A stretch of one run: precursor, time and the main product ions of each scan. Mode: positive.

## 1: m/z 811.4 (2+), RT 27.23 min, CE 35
ProductMz|intensity
736.5|1000
680.1|755
1164.4|221
737.4|195
1165.4|167
666.5|147
723.0|130
665.8|118
788.6|117
681.0|109
1221.5|105
787.8|99
1065.4|97
722.3|92
793.1|84
1222.5|73
1066.5|71
1166.5|52
793.9|51
994.4|42
727.5|39
308.2|36

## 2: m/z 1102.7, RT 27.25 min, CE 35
ProductMz|intensity
666.2|1000
665.3|740
1084.5|405
648.4|266
647.2|215
486.3|203
1044.4|199
485.2|154
608.4|149
1043.8|103
339.3|99
487.2|97
892.4|84
893.4|77
514.3|61
607.4|60
971.4|60
989.1|57
504.4|54
536.1|49
731.3|48
372.4|44

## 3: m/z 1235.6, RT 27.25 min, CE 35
ProductMz|intensity
917.3|1000
1024.4|625

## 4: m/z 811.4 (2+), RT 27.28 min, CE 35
ProductMz|intensity
736.6|1000
680.0|642
1164.4|184
1165.5|177
788.1|176
737.6|174
666.4|168
723.0|154
665.7|101
681.0|100
722.3|90
1221.5|87
1222.5|87
1065.3|80
793.1|71
1066.4|62
728.0|46
994.4|45
1166.5|42
789.0|42
794.0|39
308.2|37

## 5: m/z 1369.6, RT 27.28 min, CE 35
ProductMz|intensity
1139.0|1000

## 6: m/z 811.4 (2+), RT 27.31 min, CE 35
ProductMz|intensity
736.6|1000
680.1|655
737.5|211
1164.4|186
1165.5|141
788.1|141
666.5|137
680.9|126
723.0|124
665.8|108
1222.5|103
1065.4|101
1221.5|100
793.2|71
722.4|69
1066.4|66
794.0|57
994.4|52
1166.4|51
727.6|46
308.2|41
728.4|35

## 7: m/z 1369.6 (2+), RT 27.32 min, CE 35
ProductMz|intensity
1266.0|1000
505.3|915
1698.2|620
1421.7|548
821.5|479

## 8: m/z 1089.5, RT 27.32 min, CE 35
ProductMz|intensity
949.4|1000
927.3|772
735.3|733
772.7|727
975.4|572

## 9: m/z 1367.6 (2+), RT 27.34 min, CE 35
ProductMz|intensity
694.4|1000

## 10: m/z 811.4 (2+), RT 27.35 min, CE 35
ProductMz|intensity
736.5|1000
680.0|648
666.1|244
737.4|213
1164.4|184
722.6|170
788.1|150
680.9|143
1165.5|128
1221.5|115
1065.4|99
1222.4|75
793.6|73
727.6|63
994.4|53
792.8|50
1066.5|47
666.9|42
788.9|42
723.4|34
1166.5|34
538.3|29

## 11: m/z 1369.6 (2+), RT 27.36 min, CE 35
ProductMz|intensity
1174.2|1000
948.9|967
1337.6|120
1204.8|97

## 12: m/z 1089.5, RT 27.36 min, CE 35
ProductMz|intensity
1009.6|1000
828.6|714
913.3|187
451.5|157
1071.6|149
1070.6|117
454.0|117
573.0|117

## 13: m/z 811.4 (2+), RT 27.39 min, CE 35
ProductMz|intensity
736.9|1000
680.0|997
736.3|693
666.0|312
1164.4|301
722.6|250
1165.5|248
680.9|184
1221.4|177
788.6|151
787.8|137
793.7|123
1065.4|122
1222.5|112
728.0|101
1066.5|99
666.9|67
994.3|59
1166.5|54
308.2|49
723.4|47
727.3|46

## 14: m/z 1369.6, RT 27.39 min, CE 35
ProductMz|intensity
810.2|1000

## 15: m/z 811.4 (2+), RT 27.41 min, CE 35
ProductMz|intensity
680.0|1000
737.0|844
736.4|808
1164.5|283
666.5|216
1165.5|193
788.5|165
665.8|163
1221.4|153
722.3|147
723.0|147
681.0|145
1065.4|129
787.7|121
727.9|114
793.0|106
1222.4|84
1066.3|79
994.3|69
793.9|62
1166.5|58
995.3|54

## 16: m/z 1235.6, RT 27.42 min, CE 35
ProductMz|intensity
1174.8|1000
684.3|799

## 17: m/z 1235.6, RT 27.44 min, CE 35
ProductMz|intensity
1157.3|1000

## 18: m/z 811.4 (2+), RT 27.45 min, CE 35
ProductMz|intensity
736.6|1000
680.0|601
666.1|216
1164.5|173
737.6|158
788.0|132
1165.5|132
680.9|115
723.1|102
1221.5|90
793.2|87
722.4|82
1065.4|68
1066.5|60
1222.5|58
667.0|50
994.4|42
727.6|39
308.1|33
1166.6|33
728.5|31
788.9|27

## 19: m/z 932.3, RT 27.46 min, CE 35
ProductMz|intensity
898.5|1000
860.8|835
836.9|282
899.5|235
821.7|164
799.5|159
855.3|157
896.8|151
645.8|143
766.6|143
471.2|123
747.5|120
797.5|115
905.3|107

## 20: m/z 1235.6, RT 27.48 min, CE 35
ProductMz|intensity
1214.8|1000

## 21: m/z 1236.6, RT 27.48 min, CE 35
ProductMz|intensity
1210.2|1000
1208.0|521

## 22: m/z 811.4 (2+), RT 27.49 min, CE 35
ProductMz|intensity
680.0|1000
736.9|980
736.2|745
1164.5|344
666.0|313
788.0|250
1165.5|223
722.6|220
1065.4|147
1221.4|144
1222.4|124
793.2|97
727.9|88
666.9|85
680.9|84
1066.5|75
994.5|73
788.9|65
794.0|65
1166.5|65
723.4|62
738.0|55

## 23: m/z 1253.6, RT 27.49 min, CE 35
ProductMz|intensity
1069.1|1000
942.9|802
643.3|381

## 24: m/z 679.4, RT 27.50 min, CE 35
ProductMz|intensity
661.3|1000
522.0|857
225.1|736
634.4|637
396.9|635
549.5|598
629.5|588
293.8|426
391.5|354
579.4|338
566.2|287

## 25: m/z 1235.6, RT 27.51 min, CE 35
ProductMz|intensity
882.8|1000

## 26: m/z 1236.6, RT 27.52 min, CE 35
ProductMz|intensity
1204.7|1000
1109.9|605
1215.9|392
1218.1|373
1066.6|314
1004.5|185
479.8|176
600.5|81

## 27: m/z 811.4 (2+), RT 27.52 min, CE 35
ProductMz|intensity
736.6|1000
680.0|641
666.0|223
1164.5|197
737.4|167
1165.5|166
788.1|161
722.6|150
681.1|117
1222.5|111
1221.5|106
1065.3|98
1066.4|72
793.1|66
994.3|50
728.2|50
1166.4|43
793.9|42
666.9|42
995.4|36
723.5|35
1223.5|34

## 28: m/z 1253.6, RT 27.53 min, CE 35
ProductMz|intensity
1081.7|1000
1001.8|201
484.6|200
935.9|114
820.7|108
1091.2|100
827.2|91
941.5|91

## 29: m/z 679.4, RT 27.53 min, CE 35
ProductMz|intensity
646.8|1000
525.1|966
633.2|537
661.1|371
503.0|356
359.1|349
591.2|289
651.6|260
554.1|256
626.7|236
521.2|230
585.1|203
520.5|202
661.7|201
467.4|154
652.5|147
631.3|121
299.4|120
424.5|106
464.3|100
544.4|100
611.0|86

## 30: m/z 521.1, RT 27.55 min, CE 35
ProductMz|intensity
345.1|1000

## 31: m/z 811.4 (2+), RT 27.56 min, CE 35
ProductMz|intensity
737.0|1000
736.3|934
680.4|794
679.7|684
666.1|399
722.6|369
1164.4|337
1165.5|270
788.2|270
1221.5|192
1065.4|158
1222.5|132
793.6|124
1066.4|121
994.4|105
727.7|103
667.0|76
1166.5|72
723.5|71
995.5|67
792.7|64
308.2|59

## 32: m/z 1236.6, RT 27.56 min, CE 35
ProductMz|intensity
601.2|1000
1203.8|606

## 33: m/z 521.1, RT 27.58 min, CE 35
ProductMz|intensity
345.1|1000

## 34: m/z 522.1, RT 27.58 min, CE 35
ProductMz|intensity
345.1|1000
346.1|746

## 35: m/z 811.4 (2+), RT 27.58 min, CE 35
ProductMz|intensity
737.0|1000
736.3|723
680.5|597
679.8|484
666.1|316
722.7|271
1164.5|252
1165.6|198
787.9|169
1221.5|152
1222.5|142
788.7|120
1065.5|107
1066.4|101
727.8|93
793.4|78
794.1|73
667.0|73
1166.5|63
994.4|60
723.5|54
995.4|49

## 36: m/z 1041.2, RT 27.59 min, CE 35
ProductMz|intensity
630.9|1000
814.1|320

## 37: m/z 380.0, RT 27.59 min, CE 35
ProductMz|intensity
311.9|1000
311.0|269
310.1|112

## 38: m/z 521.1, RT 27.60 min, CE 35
ProductMz|intensity
345.1|1000

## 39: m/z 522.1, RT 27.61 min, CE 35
ProductMz|intensity
345.0|1000
346.1|634

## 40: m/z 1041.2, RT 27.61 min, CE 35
ProductMz|intensity
705.6|1000
612.4|563

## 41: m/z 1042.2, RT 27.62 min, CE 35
ProductMz|intensity
976.3|1000
970.0|995
619.3|819
558.3|751
701.3|733
521.5|420
400.1|334
689.3|303

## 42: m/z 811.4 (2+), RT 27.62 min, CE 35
ProductMz|intensity
736.5|1000
680.0|731
1164.4|220
737.4|200
681.0|159
1165.5|146
666.6|141
788.1|133
665.8|123
722.3|109
1221.4|105
1065.3|103
793.1|90
1222.5|89
722.9|75
793.9|61
1066.4|59
994.5|55
727.6|49
1166.4|40
308.3|35
788.9|34

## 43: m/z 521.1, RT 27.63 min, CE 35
ProductMz|intensity
345.0|1000

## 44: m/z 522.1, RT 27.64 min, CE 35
ProductMz|intensity
345.1|1000
346.0|623

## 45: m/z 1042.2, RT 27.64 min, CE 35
ProductMz|intensity
580.4|1000

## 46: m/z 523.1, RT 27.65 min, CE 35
ProductMz|intensity
346.0|1000
347.0|757
345.1|611

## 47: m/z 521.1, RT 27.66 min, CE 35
ProductMz|intensity
345.1|1000

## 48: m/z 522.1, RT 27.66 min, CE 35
ProductMz|intensity
345.1|1000
346.1|776

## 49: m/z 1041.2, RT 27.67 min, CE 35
ProductMz|intensity
816.6|1000
926.9|656

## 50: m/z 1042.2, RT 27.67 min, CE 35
ProductMz|intensity
1005.8|1000
1010.4|597
965.2|321
359.4|234
868.2|153

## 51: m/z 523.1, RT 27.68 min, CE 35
ProductMz|intensity
346.1|1000
345.2|631
347.1|585

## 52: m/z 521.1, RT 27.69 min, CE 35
ProductMz|intensity
345.0|1000

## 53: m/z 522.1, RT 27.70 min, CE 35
ProductMz|intensity
345.0|1000
346.1|761

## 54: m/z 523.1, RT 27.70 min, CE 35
ProductMz|intensity
347.2|1000
346.1|484
345.1|461

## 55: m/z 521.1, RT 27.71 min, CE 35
ProductMz|intensity
345.1|1000

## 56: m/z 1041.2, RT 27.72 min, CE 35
ProductMz|intensity
817.7|1000

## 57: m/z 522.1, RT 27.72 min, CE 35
ProductMz|intensity
345.1|1000
346.1|638

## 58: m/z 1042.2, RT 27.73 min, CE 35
ProductMz|intensity
865.8|1000
539.3|534
926.5|319
1025.2|187
927.1|143
846.8|128

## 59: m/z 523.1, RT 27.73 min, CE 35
ProductMz|intensity
347.1|1000
346.1|640
345.0|551

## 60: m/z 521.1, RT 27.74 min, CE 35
ProductMz|intensity
345.1|1000

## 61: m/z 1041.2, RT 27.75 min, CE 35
ProductMz|intensity
1023.3|1000
951.4|792
1004.9|551
722.3|549

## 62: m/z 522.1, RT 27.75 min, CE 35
ProductMz|intensity
345.1|1000
346.1|731

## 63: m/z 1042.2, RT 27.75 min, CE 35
ProductMz|intensity
954.5|1000
770.3|977
462.3|786
746.3|573
476.1|511
662.2|484

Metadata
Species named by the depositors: Spinacia oleracea
Instrument: LTQ-FT (Thermo Fisher Scientific)
Run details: organism: Spinacia oleracea; treatment: UV cut film; tissue: leaf; cultivar: Wasesaradaakari
Repository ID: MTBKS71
